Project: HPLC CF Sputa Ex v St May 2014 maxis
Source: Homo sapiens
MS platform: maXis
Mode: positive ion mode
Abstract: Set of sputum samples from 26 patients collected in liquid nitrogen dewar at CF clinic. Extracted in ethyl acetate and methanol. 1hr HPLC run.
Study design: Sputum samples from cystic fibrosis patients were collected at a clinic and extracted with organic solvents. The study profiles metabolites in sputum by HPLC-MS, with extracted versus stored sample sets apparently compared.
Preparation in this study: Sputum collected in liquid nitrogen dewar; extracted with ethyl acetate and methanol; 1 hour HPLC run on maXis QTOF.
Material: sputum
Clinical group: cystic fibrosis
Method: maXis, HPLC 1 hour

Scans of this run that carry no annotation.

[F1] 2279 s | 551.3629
146.9829 [0.09]
184.0738 [0.33]
196.0695 [0.03]
199.0952 [0.04]
341.3040 [0.05]
342.3074 [0.11]
343.3232 [0.03]
364.2896 [0.03]
379.1723 [0.04]
426.2192 [0.03]
444.2590 [0.03]
465.2408 [0.03]
465.2712 [0.05]
487.2850 [0.03]
487.3304 [0.04]
488.2857 [0.20]
489.2851 [0.06]
492.2224 [0.03]
535.8840 [0.03]
549.3416 [0.03]
549.3729 [0.04]
551.3560 [1.00]

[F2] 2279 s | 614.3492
126.0570 [0.04]
146.9861 [0.06]
148.0948 [0.05]
206.0625 [0.05]
255.1284 [0.05]
264.2674 [0.10]
313.2253 [0.05]
319.1889 [0.05]
341.3057 [0.06]
345.2361 [0.07]
364.1985 [0.04]
465.2345 [0.05]
466.2520 [0.06]
487.2783 [1.00]
488.2857 [0.25]
489.2767 [0.06]
546.3470 [0.09]
546.3989 [0.05]
547.3582 [0.05]
551.3560 [0.05]
610.3394 [0.13]
611.3600 [0.05]

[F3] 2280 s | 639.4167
127.0365 [0.10]
139.0776 [0.11]
146.9824 [0.23]
158.9643 [0.23]
226.9516 [0.66]
277.1393 [0.12]
311.2998 [0.14]
336.3128 [0.11]
341.2132 [0.10]
345.2345 [0.11]
487.2833 [0.13]
487.3290 [0.14]
521.5099 [0.16]
542.4848 [0.10]
543.4965 [0.13]
565.1947 [0.10]
581.4678 [0.11]
583.3248 [0.10]
636.4492 [0.11]
636.5364 [0.10]
636.5991 [0.13]
639.4097 [1.00]

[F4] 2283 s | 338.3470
111.0460 [0.68]
121.1008 [0.97]
124.9945 [0.52]
125.0912 [1.00]
135.1155 [0.97]
136.1087 [0.62]
138.0923 [0.62]
139.1150 [0.60]
156.1756 [0.49]
163.1093 [0.54]
163.1483 [0.62]
175.1552 [0.59]
184.0740 [0.57]
184.2250 [0.49]
185.0761 [0.50]
219.2076 [0.53]
223.2088 [0.59]
228.9159 [0.54]
246.0139 [0.70]
264.2689 [0.97]
279.1560 [0.49]
282.2876 [0.56]

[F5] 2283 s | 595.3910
139.0801 [0.03]
158.9686 [0.02]
184.0723 [0.04]
186.0956 [0.03]
191.0971 [0.02]
211.0680 [0.02]
243.1158 [0.04]
263.1306 [0.03]
269.1707 [0.03]
285.1367 [0.03]
289.1440 [0.03]
331.1750 [0.03]
335.2275 [0.02]
405.3729 [0.02]
465.2384 [0.09]
466.2383 [0.05]
467.2612 [0.03]
483.2386 [0.02]
490.3544 [0.03]
526.2975 [0.03]
591.3878 [0.03]
595.3825 [1.00]

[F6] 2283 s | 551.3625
123.0836 [0.02]
127.0347 [0.02]
141.0829 [0.02]
146.9803 [0.05]
171.0661 [0.02]
177.1239 [0.02]
182.0588 [0.02]
184.0746 [0.23]
233.0075 [0.02]
251.1281 [0.05]
271.1414 [0.02]
321.2116 [0.02]
323.1460 [0.02]
341.2908 [0.03]
342.3074 [0.02]
343.3049 [0.03]
345.2293 [0.04]
479.3236 [0.03]
488.2817 [0.08]
489.2956 [0.04]
549.3395 [0.02]
551.3563 [1.00]

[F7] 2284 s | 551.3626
146.9824 [0.02]
184.0756 [0.21]
185.0777 [0.03]
193.0925 [0.02]
224.1247 [0.02]
283.2404 [0.02]
287.1457 [0.02]
319.2233 [0.02]
331.1695 [0.02]
338.7241 [0.02]
340.2980 [0.02]
342.3097 [0.05]
465.2389 [0.03]
487.2887 [0.02]
488.2827 [0.11]
489.2851 [0.04]
490.2838 [0.02]
547.4305 [0.03]
548.3623 [0.03]
548.7852 [0.02]
549.3418 [0.02]
551.3557 [1.00]

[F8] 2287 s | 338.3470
99.1342 [0.46]
119.0838 [0.57]
125.1003 [0.47]
128.1081 [0.51]
129.0732 [0.42]
135.0574 [0.43]
135.1360 [0.47]
137.0986 [0.42]
137.1266 [0.49]
139.1082 [0.46]
149.1326 [0.44]
184.0723 [0.49]
214.1295 [0.48]
218.1665 [0.49]
223.0573 [0.47]
229.0362 [0.46]
236.2462 [0.53]
243.8138 [0.49]
264.2714 [1.00]
307.1636 [0.44]
328.1802 [0.51]
335.1858 [0.55]

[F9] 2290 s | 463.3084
48.0561 [0.03]
126.1040 [0.03]
127.0361 [0.04]
130.1620 [0.03]
157.0484 [0.03]
190.2321 [0.03]
193.0839 [0.04]
193.8611 [0.03]
199.0915 [0.05]
199.1069 [0.04]
201.0753 [0.05]
202.1199 [0.05]
215.0877 [0.03]
218.9454 [0.03]
359.2107 [0.04]
377.1959 [0.04]
459.3304 [0.07]
460.3312 [0.10]
461.2798 [0.03]
461.3477 [0.05]
461.3570 [0.03]
463.3039 [1.00]

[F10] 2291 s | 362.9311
119.0946 [0.07]
129.0537 [0.14]
158.9639 [0.60]
171.0947 [0.07]
191.0927 [0.09]
192.0381 [0.08]
226.9500 [0.34]
244.0994 [0.07]
249.1759 [0.08]
250.1100 [0.07]
253.0658 [0.09]
280.8993 [0.08]
347.2664 [0.07]
359.2554 [1.00]
360.2195 [0.12]
360.2611 [0.31]
360.3597 [0.07]
361.1510 [0.15]
361.1944 [0.12]
361.2353 [0.34]
361.2678 [0.78]
361.3696 [0.07]

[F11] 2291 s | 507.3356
123.0414 [0.03]
153.0552 [0.02]
155.0637 [0.02]
165.1562 [0.02]
215.0888 [0.02]
243.1240 [0.02]
287.1434 [0.02]
293.1438 [0.03]
341.3009 [0.03]
399.0083 [0.02]
407.2403 [0.02]
419.2776 [0.02]
446.2878 [0.02]
448.3929 [0.02]
461.2571 [0.06]
462.2639 [0.02]
487.3190 [0.02]
503.2881 [0.02]
503.3595 [0.03]
504.3196 [0.02]
505.3427 [0.07]
507.3286 [1.00]

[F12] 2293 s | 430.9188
121.1015 [0.27]
136.1202 [0.27]
158.9635 [1.00]
162.0468 [0.28]
165.0899 [0.36]
166.0990 [0.29]
178.9465 [0.27]
223.0928 [0.27]
226.9556 [0.60]
295.1935 [0.26]
311.2901 [0.48]
313.1903 [0.32]
331.1622 [0.26]
347.2674 [0.33]
356.3261 [0.28]
369.2860 [0.28]
371.2412 [0.35]
375.2590 [0.28]
383.2323 [0.27]
429.2414 [0.28]
429.2777 [0.34]
429.3198 [0.85]

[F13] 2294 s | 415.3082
142.0623 [0.05]
159.0412 [0.06]
162.1228 [0.05]
178.0460 [0.04]
207.1117 [0.04]
219.0486 [0.05]
235.1321 [0.05]
248.1079 [0.05]
249.1802 [0.04]
278.1502 [0.05]
293.1373 [0.10]
295.2175 [0.12]
342.1802 [0.05]
345.2252 [0.06]
345.3101 [0.04]
351.2921 [0.04]
352.9599 [0.05]
355.2536 [0.04]
371.2697 [0.05]
373.3015 [0.05]
399.2570 [0.05]
415.3038 [1.00]

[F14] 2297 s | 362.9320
94.8944 [0.07]
158.9011 [0.06]
158.9654 [0.73]
193.0870 [0.12]
208.1434 [0.10]
226.9502 [0.46]
237.1092 [0.09]
239.1380 [0.07]
249.1848 [0.11]
264.2610 [0.07]
278.2832 [0.06]
293.1786 [0.09]
295.1496 [0.09]
301.1372 [0.07]
305.1656 [0.08]
323.2011 [0.09]
359.2563 [0.50]
360.2151 [0.10]
360.2641 [0.24]
360.3557 [0.12]
361.2314 [0.20]
361.2730 [1.00]

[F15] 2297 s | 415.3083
127.0303 [0.09]
155.0626 [0.13]
155.0799 [0.08]
165.0937 [0.08]
171.0620 [0.08]
177.0024 [0.08]
263.1245 [0.08]
263.1470 [0.09]
269.1514 [0.10]
293.1389 [0.16]
295.2195 [0.10]
303.1349 [0.11]
303.7931 [0.08]
305.2087 [0.08]
312.1923 [0.08]
315.1822 [0.10]
333.2153 [0.10]
344.2177 [0.08]
349.2049 [0.10]
371.1653 [0.09]
413.2054 [0.10]
415.3035 [1.00]

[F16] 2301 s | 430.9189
138.0807 [0.19]
158.9660 [1.00]
165.0918 [0.25]
178.1151 [0.18]
189.1697 [0.19]
208.0859 [0.19]
219.1488 [0.21]
226.9477 [0.42]
239.1483 [0.20]
261.1548 [0.27]
275.1573 [0.28]
311.3030 [0.34]
313.1660 [0.20]
319.2243 [0.25]
331.2225 [0.20]
345.2402 [0.20]
347.1849 [0.25]
360.2102 [0.18]
429.2197 [0.32]
429.2814 [0.23]
429.3239 [0.29]
429.3661 [0.24]

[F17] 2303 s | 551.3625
131.0142 [0.05]
184.0750 [0.21]
189.0957 [0.05]
197.0748 [0.05]
225.1589 [0.05]
247.0975 [0.05]
264.2720 [0.09]
270.2798 [0.34]
271.2785 [0.06]
283.2649 [0.06]
284.2607 [0.08]
291.2304 [0.06]
298.3091 [0.07]
299.3197 [0.07]
311.2921 [0.25]
319.1763 [0.05]
365.1634 [0.07]
376.3849 [0.06]
488.3094 [0.05]
529.3510 [0.11]
548.3526 [0.06]
551.3550 [1.00]

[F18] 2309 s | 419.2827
127.0365 [0.02]
143.0927 [0.02]
151.1156 [0.02]
155.0690 [0.03]
165.1215 [0.02]
171.0633 [0.06]
199.0961 [0.02]
255.1731 [0.02]
293.1368 [0.11]
294.1384 [0.03]
307.1008 [0.03]
307.1252 [0.02]
333.1681 [0.04]
334.1626 [0.02]
347.1759 [0.02]
359.2070 [0.02]
361.2611 [0.03]
394.2997 [0.02]
398.3730 [0.02]
417.2622 [0.03]
417.2987 [0.04]
419.2767 [1.00]

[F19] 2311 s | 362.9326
158.9645 [0.56]
159.9647 [0.07]
176.9730 [0.07]
177.1344 [0.06]
226.9530 [0.26]
227.0094 [0.07]
229.0121 [0.07]
249.1781 [0.06]
250.1100 [0.06]
263.1963 [0.08]
277.1850 [0.06]
293.1778 [0.20]
293.1885 [0.12]
323.1963 [0.19]
343.2292 [0.09]
347.1690 [0.06]
359.2064 [0.14]
359.2578 [0.35]
360.2566 [0.19]
361.1630 [0.14]
361.2368 [0.38]
361.2720 [1.00]

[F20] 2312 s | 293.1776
91.9575 [0.29]
121.0906 [0.28]
153.0946 [0.50]
159.1139 [0.36]
160.1389 [0.31]
161.1118 [0.47]
161.1369 [0.36]
164.0348 [0.36]
164.0781 [0.41]
170.9933 [0.33]
174.9867 [0.32]
179.0848 [0.32]
181.0914 [0.35]
182.0431 [1.00]
183.0634 [0.33]
201.8769 [0.28]
203.1190 [0.41]
205.1503 [0.36]
219.1750 [0.40]
226.2102 [0.30]
233.0559 [0.35]
250.2043 [0.34]

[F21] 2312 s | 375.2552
96.9017 [0.15]
122.1255 [0.17]
124.0462 [0.15]
135.0043 [0.16]
143.0746 [0.55]
153.0503 [0.14]
163.9940 [0.15]
175.0367 [0.16]
184.0994 [0.18]
191.1052 [0.17]
193.0790 [0.14]
206.1226 [0.15]
217.1134 [0.15]
263.1175 [0.14]
263.1610 [0.14]
291.2268 [0.15]
315.1993 [0.15]
316.2133 [0.15]
318.2155 [0.15]
321.2006 [0.15]
357.2087 [0.15]
375.2498 [1.00]

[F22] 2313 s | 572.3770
133.0820 [0.20]
146.9847 [0.11]
158.9669 [0.16]
176.1961 [0.12]
194.9978 [0.17]
205.0962 [0.12]
209.0782 [0.11]
226.9515 [0.13]
242.9296 [0.11]
251.1236 [0.11]
286.2264 [0.11]
294.1831 [0.12]
298.9140 [0.18]
328.0572 [0.11]
367.3221 [0.15]
368.3257 [0.11]
390.3141 [0.10]
460.0977 [0.12]
463.3062 [0.17]
513.2932 [1.00]
514.2992 [0.42]
570.4354 [0.10]

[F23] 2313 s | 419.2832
62.9446 [0.01]
123.0768 [0.01]
127.0377 [0.02]
128.0430 [0.02]
133.1019 [0.02]
142.0591 [0.02]
149.1302 [0.02]
155.0649 [0.03]
171.0638 [0.05]
199.0968 [0.01]
292.1307 [0.01]
293.1355 [0.10]
294.1391 [0.03]
295.1483 [0.02]
333.1660 [0.05]
333.2115 [0.02]
353.1732 [0.01]
371.2509 [0.01]
415.2950 [0.02]
417.2614 [0.04]
417.2996 [0.03]
419.2781 [1.00]

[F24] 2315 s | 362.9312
123.0378 [0.09]
158.9635 [0.47]
193.0855 [0.06]
226.9527 [0.19]
230.2027 [0.05]
253.0560 [0.07]
259.0289 [0.06]
275.1239 [0.08]
293.1728 [0.29]
294.1785 [0.06]
297.1306 [0.07]
301.1957 [0.05]
304.2748 [0.06]
305.1733 [0.05]
323.2016 [0.11]
359.2127 [0.06]
359.2550 [0.46]
360.2627 [0.09]
360.3918 [0.06]
361.1526 [0.06]
361.2351 [0.28]
361.2722 [1.00]

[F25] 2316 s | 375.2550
69.0723 [0.28]
125.0616 [0.31]
129.0709 [0.25]
133.0591 [0.31]
136.1141 [0.33]
141.0864 [0.31]
143.0707 [1.00]
168.0807 [0.25]
171.0765 [0.25]
189.2133 [0.28]
219.1427 [0.62]
220.1889 [0.26]
237.0586 [0.26]
264.1184 [0.29]
267.0867 [0.34]
279.1725 [0.26]
289.2283 [0.28]
290.1929 [0.30]
340.1675 [0.25]
347.0933 [0.27]
372.2802 [0.34]
373.2194 [0.46]

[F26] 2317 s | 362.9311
123.0811 [0.04]
158.9658 [0.44]
184.0730 [0.08]
193.0848 [0.06]
194.1197 [0.05]
223.0988 [0.05]
226.9563 [0.19]
249.1092 [0.05]
273.1454 [0.05]
293.1722 [0.16]
294.1808 [0.13]
295.1422 [0.06]
319.1229 [0.05]
347.0747 [0.05]
359.1833 [0.06]
359.2107 [0.11]
359.2590 [0.30]
360.1995 [0.08]
360.2549 [0.16]
360.3247 [0.07]
361.2071 [0.16]
361.2708 [1.00]

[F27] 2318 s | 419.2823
89.0163 [0.02]
127.0371 [0.05]
155.0692 [0.05]
171.0617 [0.04]
207.1048 [0.02]
207.1430 [0.03]
251.1236 [0.03]
287.1219 [0.02]
292.1254 [0.02]
293.1374 [0.12]
294.1409 [0.03]
307.1137 [0.05]
333.1661 [0.05]
334.1792 [0.02]
359.2164 [0.03]
361.2625 [0.03]
401.3111 [0.02]
415.2715 [0.02]
417.2607 [0.03]
417.2877 [0.03]
417.3749 [0.03]
419.2773 [1.00]

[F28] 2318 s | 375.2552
117.0420 [0.53]
143.0721 [1.00]
149.0630 [0.40]
155.1112 [0.64]
156.0785 [0.41]
165.1112 [0.44]
186.0347 [0.36]
191.1739 [0.39]
193.0894 [0.37]
205.1019 [0.37]
216.0686 [0.42]
237.1381 [0.36]
249.1114 [0.82]
250.1100 [0.51]
289.1335 [0.54]
290.2876 [0.36]
311.1982 [0.39]
317.1772 [0.71]
340.1674 [0.41]
354.3208 [0.37]
373.1574 [0.39]
373.2112 [0.53]

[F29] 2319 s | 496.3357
123.0444 [0.06]
157.0962 [0.06]
158.9644 [0.41]
161.0611 [0.06]
188.1071 [0.05]
193.0949 [0.06]
226.9530 [1.00]
232.0962 [0.05]
237.1534 [0.05]
241.9760 [0.06]
310.1783 [0.05]
321.1321 [0.13]
381.1556 [0.05]
429.2169 [0.10]
433.2582 [0.07]
434.2572 [0.06]
487.1362 [0.05]
492.3354 [0.06]
493.2790 [0.41]
494.2745 [0.23]
494.5705 [0.10]
496.3299 [0.75]

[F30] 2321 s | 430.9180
143.0785 [0.23]
158.9631 [1.00]
169.0540 [0.20]
175.1081 [0.20]
188.9810 [0.20]
226.9581 [0.36]
233.0379 [0.22]
251.1434 [0.20]
253.1034 [0.21]
277.1397 [0.36]
291.1898 [0.20]
307.2440 [0.21]
311.2979 [0.25]
317.0948 [0.38]
361.2301 [0.25]
371.2261 [0.21]
371.3181 [0.20]
387.2563 [0.21]
401.1722 [0.20]
429.2293 [0.36]
429.2905 [0.30]
429.3192 [0.34]

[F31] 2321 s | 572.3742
146.9819 [0.18]
158.9705 [0.16]
174.0824 [0.13]
176.9953 [0.17]
181.0273 [0.13]
184.0782 [0.15]
229.0002 [0.12]
235.1705 [0.14]
286.1996 [0.18]
287.2053 [0.13]
346.2198 [0.19]
367.3235 [0.15]
367.9814 [0.19]
398.3248 [0.41]
458.3527 [0.13]
463.2190 [0.13]
463.3121 [0.12]
464.2277 [0.18]
513.2946 [1.00]
514.3005 [0.24]
569.2443 [0.17]
569.3393 [0.17]

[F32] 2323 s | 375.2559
116.0183 [0.65]
125.0546 [0.63]
144.0673 [0.61]
149.0986 [0.60]
155.0995 [0.98]
159.0388 [0.54]
175.1185 [0.77]
202.1315 [0.65]
217.0668 [0.59]
221.1136 [0.67]
249.1094 [1.00]
257.1401 [0.64]
263.2049 [0.58]
265.1192 [0.71]
287.1459 [0.64]
298.8468 [0.58]
316.2278 [0.66]
319.1587 [0.70]
330.2043 [0.57]
331.2639 [0.61]
356.1276 [0.55]
373.2595 [0.95]

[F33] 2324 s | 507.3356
123.1203 [0.05]
155.0668 [0.06]
165.8199 [0.05]
172.0638 [0.07]
211.1048 [0.05]
235.1276 [0.05]
263.1533 [0.07]
367.3200 [0.08]
371.1497 [0.07]
404.2768 [0.06]
406.2342 [0.07]
437.2343 [0.07]
443.3550 [0.07]
446.2807 [0.05]
447.2885 [0.07]
449.2343 [0.07]
485.2515 [0.06]
503.3304 [0.05]
504.2910 [0.06]
504.3230 [0.06]
505.3326 [0.33]
507.3287 [1.00]

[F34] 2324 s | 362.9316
132.0164 [0.08]
134.1003 [0.07]
137.0562 [0.15]
158.9654 [0.95]
163.0753 [0.11]
222.0518 [0.08]
226.9531 [0.30]
227.9843 [0.08]
233.1579 [0.08]
249.1584 [0.08]
249.1823 [0.11]
285.3125 [0.08]
293.1727 [0.43]
359.1763 [0.16]
359.2079 [0.13]
359.2163 [0.11]
359.2573 [0.46]
360.1784 [0.10]
360.2590 [0.15]
360.3313 [0.10]
361.2719 [1.00]
361.3161 [0.30]

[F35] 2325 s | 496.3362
127.8765 [0.05]
136.0576 [0.05]
158.9635 [0.38]
207.0699 [0.06]
207.1000 [0.05]
221.1283 [0.05]
225.0766 [0.10]
226.9525 [1.00]
227.9527 [0.12]
294.9327 [0.07]
362.2511 [0.05]
381.1489 [0.09]
384.1244 [0.06]
429.2161 [0.08]
433.2585 [0.10]
434.2621 [0.05]
493.2772 [0.32]
493.3412 [0.07]
493.3814 [0.06]
494.2771 [0.10]
494.5596 [0.05]
496.3288 [0.44]

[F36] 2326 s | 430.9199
133.0821 [0.17]
143.1023 [0.11]
150.0640 [0.12]
156.9892 [0.22]
158.9642 [1.00]
189.9748 [0.12]
193.0934 [0.12]
195.9988 [0.12]
225.0097 [0.13]
226.9572 [0.34]
235.1339 [0.20]
247.0910 [0.11]
293.1772 [0.22]
297.2147 [0.13]
317.0962 [0.15]
318.1080 [0.17]
325.1902 [0.14]
361.1937 [0.13]
363.3229 [0.15]
373.2325 [0.16]
429.2246 [0.33]
429.3194 [0.28]

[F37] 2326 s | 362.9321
137.0684 [0.07]
151.1499 [0.07]
158.9656 [0.68]
169.0488 [0.06]
193.0955 [0.06]
204.1179 [0.06]
206.1256 [0.06]
226.9498 [0.15]
249.1126 [0.07]
289.2195 [0.07]
291.1178 [0.12]
293.1720 [0.52]
294.1784 [0.26]
307.1338 [0.07]
320.0722 [0.07]
359.1448 [0.08]
359.2585 [0.41]
360.2565 [0.18]
361.1990 [0.18]
361.2047 [0.18]
361.2367 [0.26]
361.2717 [1.00]

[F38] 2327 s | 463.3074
174.1228 [0.06]
175.1154 [0.06]
181.1214 [0.15]
202.1225 [0.17]
208.1354 [0.17]
221.1179 [0.06]
230.1141 [0.08]
248.1318 [0.12]
249.1394 [0.07]
290.1373 [0.10]
294.3233 [0.06]
337.1645 [0.11]
350.1596 [0.16]
389.2931 [0.08]
400.2460 [0.07]
402.2631 [0.08]
403.2741 [0.07]
404.2760 [0.06]
459.3370 [0.07]
461.2950 [0.12]
461.3391 [0.09]
463.3031 [1.00]

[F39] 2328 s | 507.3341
164.1009 [0.04]
177.0919 [0.04]
191.1490 [0.04]
193.2054 [0.04]
235.1282 [0.08]
237.1151 [0.04]
251.1281 [0.07]
301.8131 [0.04]
313.2675 [0.04]
376.2434 [0.11]
405.2178 [0.06]
419.2976 [0.04]
437.3582 [0.05]
445.8068 [0.04]
449.2305 [0.05]
469.3259 [0.05]
503.3282 [0.04]
503.3980 [0.07]
504.3564 [0.04]
505.3404 [0.21]
505.3890 [0.04]
507.3286 [1.00]

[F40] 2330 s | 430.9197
135.0921 [0.25]
150.0323 [0.20]
158.9646 [1.00]
166.0939 [0.22]
179.0104 [0.24]
181.0941 [0.21]
213.1994 [0.24]
226.9518 [0.47]
237.1015 [0.20]
243.0275 [0.21]
293.1760 [0.31]
294.2241 [0.23]
309.1847 [0.23]
317.0988 [0.41]
317.1794 [0.30]
364.2086 [0.20]
371.2434 [0.27]
373.1667 [0.20]
377.2729 [0.22]
415.2823 [0.29]
429.2779 [0.54]
429.3199 [0.56]

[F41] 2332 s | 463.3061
181.1261 [0.21]
189.1342 [0.04]
202.1222 [0.10]
205.0406 [0.06]
207.0608 [0.05]
207.1319 [0.05]
208.1326 [0.10]
209.1313 [0.06]
226.1436 [0.12]
248.1246 [0.06]
290.1352 [0.06]
294.3137 [0.09]
337.1664 [0.07]
350.1585 [0.10]
400.2450 [0.05]
401.2638 [0.05]
402.2630 [0.10]
403.2726 [0.05]
459.4047 [0.04]
461.2775 [0.06]
461.2896 [0.14]
463.3021 [1.00]

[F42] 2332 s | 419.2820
142.0563 [0.13]
146.9834 [0.08]
155.0704 [0.07]
189.0740 [0.08]
199.0983 [0.08]
215.1347 [0.07]
223.0991 [0.08]
243.9507 [0.07]
262.0771 [0.09]
277.1399 [0.09]
278.3030 [0.08]
293.1354 [0.34]
296.2368 [0.07]
309.1256 [0.08]
359.1359 [0.07]
361.1850 [0.08]
361.2355 [0.14]
361.2719 [0.07]
417.2552 [0.10]
417.2971 [0.28]
417.3681 [0.07]
419.2761 [1.00]

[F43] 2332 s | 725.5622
146.9823 [0.44]
147.1192 [0.17]
158.9648 [0.17]
164.0100 [0.14]
184.0745 [0.60]
226.9534 [0.37]
279.2768 [0.26]
337.2795 [0.12]
339.2893 [0.33]
361.2727 [0.36]
364.2560 [0.19]
375.2531 [0.21]
376.2472 [0.17]
388.9135 [0.13]
540.4744 [0.15]
541.4793 [0.13]
542.4875 [1.00]
543.5026 [0.27]
544.5043 [0.25]
545.5039 [0.14]
666.4849 [0.27]
685.4592 [0.13]

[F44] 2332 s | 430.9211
123.8900 [0.17]
158.9634 [1.00]
158.9889 [0.25]
171.1127 [0.19]
171.1522 [0.16]
191.1137 [0.16]
193.0869 [0.20]
195.1314 [0.17]
197.0136 [0.16]
218.0376 [0.16]
219.1400 [0.17]
226.9613 [0.42]
233.1898 [0.20]
245.1198 [0.17]
261.1509 [0.16]
317.1337 [0.16]
361.2691 [0.28]
373.2328 [0.24]
415.2692 [0.16]
429.2091 [0.23]
429.2369 [0.35]
429.3147 [0.52]

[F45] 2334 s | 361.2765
126.0884 [0.22]
149.0208 [0.23]
158.9662 [1.00]
178.1176 [0.24]
178.9875 [0.29]
190.9790 [0.22]
193.0840 [0.25]
194.2185 [0.24]
211.0564 [0.21]
215.1228 [0.21]
219.1468 [0.28]
238.1487 [0.22]
266.0966 [0.27]
291.2440 [0.29]
295.1082 [0.22]
305.1382 [0.26]
305.1770 [0.25]
313.1985 [0.30]
328.9948 [0.25]
342.1986 [0.26]
359.2004 [0.22]
361.2722 [0.45]

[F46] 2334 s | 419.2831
121.1081 [0.07]
137.1359 [0.07]
148.0249 [0.07]
155.0677 [0.10]
191.0668 [0.08]
194.0855 [0.07]
205.0878 [0.11]
215.1024 [0.07]
237.1138 [0.08]
263.1456 [0.09]
277.1937 [0.07]
283.8867 [0.10]
291.1761 [0.07]
292.1439 [0.07]
293.1386 [0.09]
303.2072 [0.09]
309.2931 [0.08]
371.2337 [0.12]
401.2000 [0.07]
417.2588 [0.10]
417.2979 [0.12]
419.2773 [1.00]

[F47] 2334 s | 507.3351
151.1499 [0.05]
164.9180 [0.06]
167.9789 [0.06]
180.0761 [0.05]
184.0752 [0.18]
233.1119 [0.05]
235.1320 [0.06]
254.1102 [0.05]
267.1150 [0.10]
279.2224 [0.05]
290.1760 [0.05]
305.2500 [0.05]
375.2056 [0.06]
376.2442 [0.08]
382.1899 [0.06]
484.1436 [0.06]
503.2714 [0.09]
503.3142 [0.05]
504.2936 [0.07]
505.2661 [0.06]
505.3354 [0.30]
507.3312 [1.00]

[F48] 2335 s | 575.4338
123.0966 [0.31]
155.1187 [0.31]
157.1162 [0.32]
158.9653 [0.46]
177.0908 [0.33]
184.0726 [0.51]
211.0910 [0.60]
221.1628 [0.33]
226.9541 [0.32]
261.1491 [0.36]
345.1586 [0.34]
351.1813 [0.95]
362.8492 [0.35]
391.2201 [0.39]
403.1938 [0.34]
463.3033 [1.00]
519.2927 [0.37]
519.3694 [0.40]
571.4971 [0.40]
573.3389 [0.40]
573.4498 [0.46]
573.5236 [0.33]

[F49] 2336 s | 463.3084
156.0815 [0.09]
180.0948 [0.04]
181.1232 [0.09]
182.1220 [0.06]
199.0981 [0.05]
207.0612 [0.05]
208.1365 [0.17]
209.1417 [0.06]
219.1325 [0.05]
290.1416 [0.05]
294.3171 [0.32]
312.3257 [0.06]
393.2030 [0.04]
400.2606 [0.04]
401.2998 [0.04]
402.2618 [0.09]
459.3354 [0.06]
461.2833 [0.04]
461.2975 [0.09]
461.3118 [0.05]
461.3644 [0.05]
463.3044 [1.00]

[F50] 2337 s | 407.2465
123.0833 [0.32]
135.0070 [1.00]
149.1325 [0.34]
153.0577 [0.33]
163.1498 [0.31]
163.2082 [0.32]
165.1624 [0.28]
167.0691 [0.26]
184.0776 [0.43]
185.0787 [0.28]
235.1277 [0.47]
264.2689 [0.30]
279.1625 [0.39]
295.1230 [0.28]
346.2307 [0.33]
347.1850 [0.32]
347.2516 [0.37]
403.1459 [0.28]
404.2492 [0.28]
405.2321 [0.51]
405.2606 [0.39]
405.2811 [0.49]

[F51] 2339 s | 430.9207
119.0859 [0.12]
123.1137 [0.10]
135.1185 [0.11]
158.9649 [1.00]
158.9889 [0.10]
173.1556 [0.11]
193.0480 [0.12]
210.9956 [0.10]
219.1339 [0.11]
226.9497 [0.17]
239.0589 [0.12]
279.1591 [0.10]
299.1835 [0.10]
311.2938 [0.15]
315.1252 [0.11]
362.2699 [0.10]
383.2323 [0.11]
383.2635 [0.10]
387.1621 [0.11]
427.2822 [0.16]
429.2270 [0.12]
429.2995 [0.31]

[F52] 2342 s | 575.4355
167.9787 [0.51]
205.0791 [0.21]
251.0981 [0.26]
339.1815 [0.20]
347.1413 [0.19]
351.1779 [0.48]
367.9878 [0.26]
404.2008 [0.22]
407.1639 [0.37]
417.3603 [0.20]
449.2391 [0.47]
450.2367 [0.19]
463.3056 [1.00]
464.3038 [0.20]
510.2882 [0.47]
512.3093 [0.21]
513.3094 [0.28]
519.2975 [0.26]
571.4679 [0.19]
572.4984 [0.29]
573.4127 [0.23]
573.4786 [0.18]

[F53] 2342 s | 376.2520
109.0974 [0.22]
119.0852 [0.36]
125.0603 [0.23]
136.1134 [0.73]
139.1105 [0.21]
144.0101 [0.21]
155.1063 [0.22]
164.1098 [0.23]
175.0343 [0.21]
182.1132 [0.21]
203.1006 [0.28]
204.0957 [0.22]
206.0883 [0.21]
214.1614 [0.26]
235.1307 [0.27]
237.1136 [0.33]
249.1078 [0.27]
264.1203 [1.00]
283.2235 [0.25]
304.1752 [0.21]
345.9457 [0.21]
374.2624 [0.25]

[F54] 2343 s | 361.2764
119.9598 [0.26]
137.1032 [0.31]
151.1229 [0.28]
158.9659 [0.53]
158.9890 [0.30]
175.0709 [0.35]
178.9863 [0.52]
190.9787 [0.31]
223.0839 [0.26]
226.9517 [0.25]
233.1317 [0.30]
237.1351 [0.28]
261.1591 [0.32]
268.3131 [0.27]
301.9791 [0.30]
304.1953 [0.40]
319.1050 [0.28]
325.2186 [0.31]
343.2008 [0.33]
359.1994 [0.28]
359.2573 [0.43]
361.2744 [1.00]

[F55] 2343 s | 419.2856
123.0423 [0.49]
130.1530 [0.45]
135.0458 [0.47]
171.0591 [0.71]
179.0661 [0.66]
193.0894 [0.47]
193.1187 [0.51]
216.9229 [0.42]
221.0569 [0.46]
221.1103 [0.65]
233.0801 [0.46]
249.1141 [0.45]
293.1383 [0.77]
321.1505 [0.66]
375.2271 [0.47]
393.7747 [0.44]
404.2003 [0.49]
407.6697 [0.51]
415.2943 [0.68]
417.2087 [0.97]
417.2471 [0.90]
417.2959 [1.00]

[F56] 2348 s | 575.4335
167.9791 [0.61]
226.9471 [0.17]
251.0873 [0.21]
251.1233 [0.13]
351.1755 [0.19]
367.9884 [0.13]
376.2400 [0.15]
449.2404 [1.00]
450.2487 [0.19]
451.2619 [0.14]
463.2992 [0.63]
464.2998 [0.29]
510.2941 [0.62]
511.2979 [0.13]
511.3527 [0.20]
511.4147 [0.13]
512.3068 [0.27]
516.3296 [0.21]
571.4666 [0.15]
571.5089 [0.13]
571.5783 [0.16]
573.3553 [0.21]

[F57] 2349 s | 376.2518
122.0962 [0.16]
125.0923 [0.15]
136.1116 [0.67]
137.0974 [0.26]
137.1298 [0.21]
155.1095 [0.16]
163.1167 [0.17]
164.1075 [0.23]
182.1195 [0.21]
191.1052 [0.15]
193.0846 [0.16]
204.0989 [0.32]
229.7860 [0.19]
264.1200 [1.00]
303.1689 [0.15]
305.1804 [0.15]
316.2276 [0.36]
317.2110 [0.17]
317.2382 [0.32]
319.1900 [0.22]
373.2184 [0.40]
376.2465 [0.81]

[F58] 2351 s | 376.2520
69.0574 [0.25]
109.0268 [0.27]
119.0889 [0.41]
125.0595 [0.33]
134.0974 [0.60]
136.1142 [0.97]
137.0986 [0.66]
137.1141 [0.41]
155.1079 [1.00]
163.1015 [0.25]
164.1090 [0.58]
182.1206 [0.37]
188.0663 [0.28]
204.1008 [0.38]
261.1456 [0.33]
264.1214 [0.99]
309.2036 [0.34]
316.2283 [0.53]
317.2276 [0.28]
319.1908 [0.43]
319.2249 [0.35]
333.2498 [0.26]

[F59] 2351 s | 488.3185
120.9692 [0.07]
135.1165 [0.03]
145.9966 [0.12]
164.0105 [0.03]
176.9933 [1.00]
193.0775 [0.03]
195.0038 [0.08]
365.3038 [0.06]
366.3125 [0.04]
367.3156 [0.08]
377.2860 [0.04]
427.2554 [0.12]
429.2682 [0.05]
433.2747 [0.04]
445.2697 [0.79]
445.3478 [0.03]
446.2735 [0.18]
447.2841 [0.33]
448.2841 [0.07]
485.2891 [0.03]
485.3431 [0.04]
486.4121 [0.04]

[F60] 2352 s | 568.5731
137.1296 [0.04]
158.9653 [0.10]
181.0521 [0.03]
215.1196 [0.04]
226.9523 [0.17]
256.2595 [0.06]
279.1595 [0.03]
280.1534 [0.04]
283.2645 [0.50]
284.2961 [1.00]
285.2979 [0.23]
302.3096 [0.07]
303.3049 [0.04]
305.1353 [0.03]
311.2963 [0.90]
312.3265 [0.51]
313.3277 [0.15]
339.3270 [0.04]
564.3819 [0.04]
565.3730 [0.11]
566.3644 [0.04]
568.5646 [0.59]
